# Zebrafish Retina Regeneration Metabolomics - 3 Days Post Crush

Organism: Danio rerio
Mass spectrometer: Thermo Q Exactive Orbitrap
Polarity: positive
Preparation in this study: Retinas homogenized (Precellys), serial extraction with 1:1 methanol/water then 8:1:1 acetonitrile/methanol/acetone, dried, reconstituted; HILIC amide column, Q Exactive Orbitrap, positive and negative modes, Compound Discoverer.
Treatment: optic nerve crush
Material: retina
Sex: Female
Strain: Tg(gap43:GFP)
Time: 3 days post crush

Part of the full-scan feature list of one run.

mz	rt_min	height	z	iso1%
166.134	4.56	4.5e5	-	-
189.068	4.56	4.4e5	-	-
170.060	4.56	4.3e5	-	-
117.057	4.56	3.8e5	-	-
403.929	4.56	3.4e5	-	-
143.073	4.56	3.1e5	-	-
310.122	4.56	2.8e5	-	-
412.209	4.56	2.2e5	-	-
448.050	4.56	1.6e5	-	-
304.864	4.56	1.5e5	-	-
478.220	4.58	3.1e6	1	23
362.986	4.58	1.1e6	-	-
363.237	4.58	1.1e6	-	-
236.150	4.58	6.5e5	-	-
151.006	4.58	5.8e5	-	-
634.335	4.58	5.5e5	1	38
508.194	4.58	4.7e5	-	-
301.004	4.58	4.1e5	-	-
290.189	4.58	3.7e5	3	88
223.027	4.58	2.2e5	-	-
288.950	4.58	1.6e5	-	-
401.964	4.58	1.5e5	-	-
174.973	4.58	1.4e5	-	-
483.646	4.60	2.1e6	3	79
265.196	4.60	9.4e5	-	-
80.948	4.60	6.7e5	-	-
159.113	4.60	6.2e5	-	-
341.997	4.60	5.8e5	-	-
464.204	4.60	5.4e5	-	-
419.974	4.60	5.3e5	-	-
157.134	4.60	3.9e5	-	-
179.067	4.60	3.1e5	-	-
263.139	4.60	2.7e5	-	-
153.054	4.60	2.6e5	-	-
323.987	4.60	2.3e5	-	-
269.976	4.60	1.6e5	-	-
456.793	4.60	1.5e5	-	-
184.073	4.62	2.4e6	-	-
227.079	4.62	2.2e6	1	12
255.091	4.62	2.2e6	1	12
